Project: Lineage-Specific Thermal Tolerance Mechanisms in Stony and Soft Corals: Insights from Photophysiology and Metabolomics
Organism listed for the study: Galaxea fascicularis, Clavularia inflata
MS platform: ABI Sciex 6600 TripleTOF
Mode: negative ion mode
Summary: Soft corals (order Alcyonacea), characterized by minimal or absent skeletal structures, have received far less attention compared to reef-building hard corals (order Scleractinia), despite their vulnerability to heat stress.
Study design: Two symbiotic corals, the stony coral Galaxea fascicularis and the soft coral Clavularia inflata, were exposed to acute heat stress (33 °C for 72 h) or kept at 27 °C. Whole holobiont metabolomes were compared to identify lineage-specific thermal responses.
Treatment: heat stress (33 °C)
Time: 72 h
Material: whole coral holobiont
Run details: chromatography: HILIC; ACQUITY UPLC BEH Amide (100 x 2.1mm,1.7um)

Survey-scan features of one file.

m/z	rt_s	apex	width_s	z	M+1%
423.289	114	1.4e6	7	-	-
832.606	114	1.3e6	6	-	-
557.298	114	1.3e6	5	-	-
151.026	114	9.5e5	59	-	-
248.963	114	7.9e5	18	-	-
152.035	114	7.4e5	7	-	-
209.058	114	6.7e5	5	-	-
355.190	114	6.7e5	12	-	-
706.349	115	1.1e6	3	-	-
900.640	115	9.6e5	5	-	-
839.493	115	8.6e5	5	-	-
173.036	115	7.9e5	31	-	-
319.155	115	7.9e5	20	-	-
651.445	115	7.5e5	4	-	-
172.993	115	7.4e5	11	-	-
173.047	115	6.5e5	4	-	-
292.913	116	8.4e6	17	-	-
294.910	116	7.2e6	17	-	-
886.627	116	5.4e6	6	1	49
818.592	116	4.6e6	7	1	55
365.197	116	3.3e6	21	-	-
845.611	116	2.8e6	7	1	63
319.228	116	1.9e6	6	-	-
145.052	116	1.2e6	45	-	-
620.562	116	1.1e6	5	-	-
289.181	116	1.1e6	10	-	-
170.047	116	9.9e5	83	-	-
87.069	116	9.8e5	5	-	-
123.020	116	9.7e5	86	-	-
162.049	116	8.9e5	68	-	-
224.033	116	7.2e6	6	-	-
337.239	116	4.8e6	5	1	23
103.004	116	4.8e6	9	-	-
638.433	116	3.6e6	9	-	-
251.202	116	2.4e6	7	-	-
86.958	116	2.0e6	6	-	-
251.052	116	1.9e6	7	-	-
231.062	116	1.7e6	7	-	-
602.552	116	1.5e6	6	-	-
409.272	116	1.4e6	7	-	-
221.067	116	1.3e6	6	-	-
204.051	116	1.1e6	5	-	-
487.292	116	8.8e5	5	-	-
708.364	116	8.5e5	3	-	-
336.226	116	7.6e5	3	-	-
292.067	117	4.9e6	6	-	-
617.439	117	3.3e6	7	-	-
182.038	117	2.0e6	4	-	-
226.030	117	1.9e6	7	-	-
825.621	117	1.5e6	3	-	-
842.639	117	1.5e6	6	1	49
147.031	117	1.1e6	26	-	-
98.956	117	9.2e5	7	-	-
133.041	117	7.8e5	8	-	-
243.066	117	7.0e5	8	-	-
280.895	117	6.3e5	7	-	-
135.031	118	7.0e6	92	-	-
119.976	118	4.9e6	15	-	-
136.991	118	4.5e6	8	-	-
101.024	118	3.2e6	9	-	-
72.993	118	2.0e6	63	-	-
71.014	118	2.0e6	44	-	-
166.018	118	1.5e6	6	-	-
259.170	118	1.5e6	21	-	-
872.610	118	1.4e6	8	-	-
232.042	118	1.3e6	9	-	-
172.063	118	1.2e6	55	-	-
248.079	118	1.2e6	9	-	-
209.082	118	1.0e6	8	-	-
212.057	118	8.7e5	24	-	-
85.008	118	8.6e5	9	-	-
73.029	118	8.2e5	7	-	-
152.986	118	7.5e6	7	-	-
95.952	118	6.7e6	7	-	-
259.061	118	5.6e6	9	-	-
243.175	118	4.7e6	3	-	-
86.008	118	2.9e6	96	-	-
502.248	118	2.8e6	3	-	-
227.202	118	1.9e6	7	-	-
183.048	118	1.8e6	7	-	-
694.220	118	1.8e6	5	-	-
327.218	118	1.3e6	5	-	-
634.454	118	1.1e6	5	-	-
138.031	118	1.1e6	44	-	-
80.965	118	9.9e5	7	-	-
282.077	118	9.6e5	6	-	-
327.158	118	9.1e5	3	-	-
110.976	118	8.2e5	6	-	-
223.075	118	6.5e5	4	-	-
300.076	119	6.3e6	7	-	-
754.585	119	5.0e6	7	1	51
650.230	119	3.9e6	5	1	20
209.118	119	1.8e6	5	-	-
847.303	119	1.8e6	5	1	44
453.158	119	1.7e6	7	-	-
618.442	119	1.4e6	9	-	-
241.160	119	1.2e6	6	-	-
891.294	119	1.1e6	5	-	-
140.035	119	1.1e6	38	-	-
314.001	119	1.0e6	5	-	-
